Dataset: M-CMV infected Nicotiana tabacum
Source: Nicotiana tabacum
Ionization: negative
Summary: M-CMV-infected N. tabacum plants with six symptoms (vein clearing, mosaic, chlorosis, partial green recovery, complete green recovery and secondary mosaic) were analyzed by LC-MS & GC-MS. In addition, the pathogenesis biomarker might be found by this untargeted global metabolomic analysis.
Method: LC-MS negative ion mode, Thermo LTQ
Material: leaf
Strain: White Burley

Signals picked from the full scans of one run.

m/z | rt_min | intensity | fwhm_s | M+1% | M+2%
150.1 | 0.71 | 2.3e3 | 23 | - | -
303.9 | 0.71 | 2.3e3 | 2 | - | -
278.1 | 0.71 | 2.0e3 | 6 | - | -
445.8 | 0.71 | 1.8e3 | 5 | - | -
566.9 | 0.71 | 1.3e3 | 3 | - | -
564.0 | 0.71 | 1.2e3 | 2 | - | -
525.1 | 0.71 | 1.1e3 | 6 | - | -
730.1 | 0.71 | 9.8e2 | 3 | - | -
466.8 | 0.71 | 9.7e2 | 5 | - | -
584.0 | 0.71 | 9.2e2 | 2 | - | -
109.1 | 0.71 | 7.9e2 | 7 | - | -
622.8 | 0.71 | 7.9e2 | 6 | - | -
504.9 | 0.71 | 7.7e2 | 5 | - | -
688.1 | 0.71 | 6.2e2 | 4 | - | -
362.8 | 0.72 | 3.2e3 | 6 | - | -
197.0 | 0.72 | 2.8e3 | 8 | - | -
154.1 | 0.72 | 2.4e3 | 3 | - | -
321.0 | 0.72 | 2.2e3 | 6 | - | -
399.8 | 0.72 | 2.0e3 | 4 | - | -
479.0 | 0.72 | 1.9e3 | 5 | - | -
155.1 | 0.72 | 1.6e3 | 7 | - | -
519.0 | 0.72 | 1.4e3 | 4 | - | -
80.3 | 0.72 | 1.3e3 | 8 | - | -
515.9 | 0.72 | 1.2e3 | 5 | - | -
538.8 | 0.72 | 1.1e3 | 5 | - | -
443.9 | 0.72 | 1.0e3 | 4 | - | -
602.0 | 0.72 | 1.0e3 | 4 | - | -
603.0 | 0.72 | 1.0e3 | 4 | - | -
562.9 | 0.72 | 9.6e2 | 3 | - | -
641.0 | 0.72 | 7.0e2 | 4 | - | -
607.8 | 0.72 | 6.8e2 | 4 | - | -
283.4 | 0.73 | 4.1e3 | 6 | - | -
420.9 | 0.73 | 3.3e3 | 3 | 33 | -
338.7 | 0.73 | 2.8e3 | 3 | - | -
217.0 | 0.73 | 2.8e3 | 8 | - | -
393.0 | 0.73 | 2.7e3 | 4 | - | -
153.1 | 0.73 | 2.3e3 | 6 | - | -
353.1 | 0.73 | 2.1e3 | 7 | - | -
300.1 | 0.73 | 1.9e3 | 5 | - | -
545.9 | 0.73 | 1.8e3 | 3 | - | -
340.1 | 0.73 | 1.6e3 | 5 | - | -
462.0 | 0.73 | 1.4e3 | 4 | - | -
257.9 | 0.73 | 1.2e3 | 8 | - | -
521.0 | 0.73 | 1.2e3 | 4 | - | -
382.9 | 0.73 | 1.2e3 | 6 | - | -
538.0 | 0.73 | 9.7e2 | 5 | - | -
354.1 | 0.74 | 3.5e3 | 4 | - | -
438.9 | 0.74 | 2.3e3 | 6 | - | -
298.1 | 0.74 | 2.1e3 | 5 | - | -
392.0 | 0.74 | 1.7e3 | 5 | - | -
616.0 | 0.74 | 1.2e3 | 3 | - | -
574.8 | 0.74 | 1.0e3 | 4 | - | -
678.8 | 0.74 | 1.0e3 | 2 | - | -
156.4 | 0.74 | 9.8e2 | 5 | - | -
540.8 | 0.74 | 8.4e2 | 5 | - | -
469.0 | 0.74 | 7.2e2 | 4 | - | -
98.3 | 0.75 | 2.7e3 | 10 | - | -
535.0 | 0.75 | 2.6e3 | 3 | - | -
295.0 | 0.75 | 2.3e3 | 6 | - | -
216.4 | 0.75 | 1.8e3 | 3 | - | -
462.9 | 0.75 | 1.2e3 | 4 | - | -
522.0 | 0.75 | 1.1e3 | 4 | - | -
592.9 | 0.75 | 1.1e3 | 5 | 36 | -
517.9 | 0.75 | 9.6e2 | 4 | - | -
577.8 | 0.75 | 7.5e2 | 2 | - | -
725.8 | 0.75 | 6.8e2 | 3 | - | -
552.9 | 0.75 | 3.6e3 | 2 | 47 | -
461.0 | 0.75 | 2.8e3 | 4 | - | -
297.0 | 0.75 | 2.7e3 | 7 | - | -
478.1 | 0.75 | 2.7e3 | 4 | - | -
492.9 | 0.75 | 2.6e3 | 3 | - | -
438.2 | 0.75 | 2.2e3 | 7 | - | -
536.3 | 0.75 | 2.2e3 | 4 | - | -
202.0 | 0.75 | 1.7e3 | 8 | - | -
498.7 | 0.75 | 1.7e3 | 6 | - | -
390.1 | 0.75 | 1.5e3 | 3 | - | -
476.9 | 0.75 | 1.4e3 | 5 | - | -
428.9 | 0.75 | 1.3e3 | 3 | - | -
492.1 | 0.75 | 1.3e3 | 4 | - | -
496.3 | 0.75 | 1.2e3 | 3 | - | -
591.9 | 0.75 | 1.1e3 | 5 | - | -
296.1 | 0.75 | 1.0e3 | 5 | - | -
576.9 | 0.75 | 9.3e2 | 5 | - | -
314.2 | 0.75 | 7.3e2 | 4 | - | -
529.9 | 0.75 | 6.9e2 | 5 | - | -
567.3 | 0.75 | 6.0e2 | 4 | - | -
468.0 | 0.75 | 5.1e2 | 4 | - | -
651.1 | 0.75 | 5.1e2 | 3 | - | -
334.9 | 0.76 | 4.4e3 | 2 | 23 | -
291.1 | 0.76 | 3.6e3 | 3 | - | -
275.0 | 0.76 | 3.5e3 | 4 | - | -
316.1 | 0.76 | 2.7e3 | 3 | - | -
240.1 | 0.76 | 2.5e3 | 5 | - | -
374.9 | 0.76 | 2.3e3 | 4 | - | -
398.8 | 0.76 | 2.3e3 | 4 | - | -
391.1 | 0.76 | 2.2e3 | 3 | - | -
500.0 | 0.76 | 1.7e3 | 4 | - | -
358.6 | 0.76 | 1.3e3 | 5 | - | -
458.9 | 0.76 | 1.1e3 | 4 | - | -
728.8 | 0.76 | 8.2e2 | 1 | - | -
625.3 | 0.76 | 7.8e2 | 3 | - | -
555.7 | 0.76 | 5.6e2 | 3 | - | -
177.0 | 0.77 | 3.3e3 | 16 | - | -
159.1 | 0.77 | 2.5e3 | 11 | - | -
200.1 | 0.77 | 1.1e3 | 4 | - | -
327.0 | 0.77 | 8.8e2 | 6 | - | -
465.1 | 0.77 | 7.8e2 | 2 | 48 | -
486.0 | 0.77 | 7.1e2 | 4 | - | -
406.8 | 0.77 | 6.4e2 | 5 | - | -
610.5 | 0.77 | 5.5e2 | 2 | - | -
570.6 | 0.77 | 5.5e2 | 1 | - | -
276.9 | 0.78 | 3.4e3 | 9 | - | -
236.3 | 0.78 | 2.1e3 | 4 | - | -
338.2 | 0.78 | 1.8e3 | 6 | - | -
356.9 | 0.78 | 1.8e3 | 9 | - | -
220.0 | 0.78 | 1.7e3 | 8 | - | -
343.9 | 0.78 | 7.2e2 | 3 | - | -
503.9 | 0.78 | 7.2e2 | 5 | - | -
319.3 | 0.78 | 5.2e2 | 5 | - | -
374.4 | 0.79 | 1.1e3 | 3 | - | -
294.0 | 0.79 | 6.3e2 | 2 | - | -
86.3 | 0.79 | 2.2e3 | 2 | - | -
277.9 | 0.79 | 1.4e3 | 6 | - | -
332.8 | 0.79 | 1.3e3 | 4 | 37 | -
204.1 | 0.80 | 1.7e3 | 3 | - | -
502.9 | 0.82 | 1.8e3 | 6 | - | -
364.3 | 0.82 | 6.9e2 | 5 | - | -
118.3 | 0.83 | 2.0e3 | 4 | - | -
344.3 | 0.83 | 5.5e2 | 3 | - | -
274.0 | 0.84 | 8.0e2 | 9 | - | -
190.2 | 0.84 | 6.5e2 | 4 | - | -
252.1 | 0.84 | 6.6e2 | 7 | - | -
237.9 | 0.85 | 7.1e2 | 11 | - | -
665.2 | 0.87 | 9.4e2 | 3 | - | -
311.0 | 0.88 | 2.2e3 | 3 | 24 | -
192.2 | 0.88 | 1.3e3 | 12 | - | -
142.1 | 0.88 | 1.2e3 | 6 | - | -
292.9 | 0.88 | 6.2e2 | 3 | - | -
309.1 | 0.89 | 1.5e3 | 3 | - | -
304.0 | 0.89 | 1.2e3 | 3 | - | -
264.9 | 0.90 | 1.5e3 | 2 | - | -
215.1 | 0.90 | 1.1e3 | 2 | - | -
310.3 | 0.90 | 7.8e2 | 3 | - | -
178.3 | 0.91 | 2.4e3 | 4 | - | -
252.3 | 0.91 | 5.8e2 | 7 | - | -
317.3 | 0.92 | 5.1e2 | 10 | - | -
90.3 | 0.93 | 2.4e3 | 4 | - | -
236.6 | 0.93 | 1.8e3 | 8 | - | -
665.1 | 0.93 | 1.2e3 | 2 | 28 | 15
329.1 | 0.94 | 4.0e3 | 3 | 18 | -
132.2 | 0.95 | 2.0e3 | 13 | - | -
382.1 | 0.96 | 6.0e2 | 3 | 34 | -
536.2 | 0.97 | 7.7e2 | 3 | 39 | -
276.1 | 0.98 | 5.2e2 | 4 | - | -
242.1 | 0.99 | 9.7e2 | 4 | - | -
263.0 | 1.01 | 7.9e2 | 3 | - | -
395.1 | 1.01 | 2.3e3 | 3 | 13 | 10
197.0 | 1.01 | 2.2e3 | 2 | - | -
222.1 | 1.01 | 2.0e3 | 3 | - | -
327.1 | 1.01 | 2.0e3 | 3 | 22 | -
266.7 | 1.01 | 6.8e2 | 3 | - | -
393.2 | 1.01 | 5.6e2 | 2 | - | -
243.2 | 1.02 | 1.8e3 | 2 | - | -
305.0 | 1.02 | 1.7e3 | 3 | 19 | -
342.2 | 1.04 | 6.6e2 | 3 | - | -
172.1 | 1.05 | 1.9e3 | 3 | - | -
271.0 | 1.05 | 6.2e2 | 7 | - | -
325.1 | 1.06 | 5.1e2 | 5 | - | -
267.0 | 1.07 | 1.8e3 | 3 | - | -
402.4 | 1.07 | 1.6e3 | 4 | - | -
268.1 | 1.07 | 1.4e3 | 4 | - | -
204.1 | 1.07 | 6.8e2 | 3 | - | -
196.9 | 1.07 | 4.3e3 | 2 | - | -
359.1 | 1.07 | 2.8e3 | 2 | 19 | 18
477.3 | 1.07 | 2.6e3 | 2 | 34 | -
249.1 | 1.07 | 2.4e3 | 3 | - | -
338.0 | 1.07 | 2.1e3 | 2 | 23 | 20
235.0 | 1.07 | 2.0e3 | 2 | - | -
403.1 | 1.07 | 2.0e3 | 2 | 37 | -
401.1 | 1.07 | 2.0e3 | 2 | 37 | -
405.1 | 1.07 | 1.9e3 | 2 | 14 | -
417.2 | 1.07 | 1.7e3 | 2 | 33 | 30
251.0 | 1.07 | 1.3e3 | 2 | 28 | -
535.2 | 1.07 | 1.3e3 | 2 | 40 | -
551.1 | 1.07 | 1.1e3 | 2 | 34 | 24
493.3 | 1.07 | 1.1e3 | 2 | 18 | -
479.3 | 1.07 | 9.2e2 | 2 | - | -
371.1 | 1.07 | 8.8e2 | 2 | - | -
291.0 | 1.07 | 7.5e2 | 4 | - | -
694.9 | 1.07 | 7.3e2 | 3 | - | -
358.1 | 1.07 | 7.0e2 | 2 | - | -
459.2 | 1.07 | 6.8e2 | 3 | 39 | -
341.1 | 1.07 | 6.7e2 | 6 | - | -
308.3 | 1.07 | 6.7e2 | 4 | - | -
248.2 | 1.07 | 6.4e2 | 3 | - | -
236.1 | 1.07 | 6.2e2 | 7 | - | -
669.3 | 1.07 | 5.8e2 | 2 | 68 | -
685.3 | 1.07 | 5.5e2 | 2 | 59 | -
148.1 | 1.08 | 3.3e3 | 3 | - | -
312.6 | 1.08 | 3.0e3 | 3 | - | -
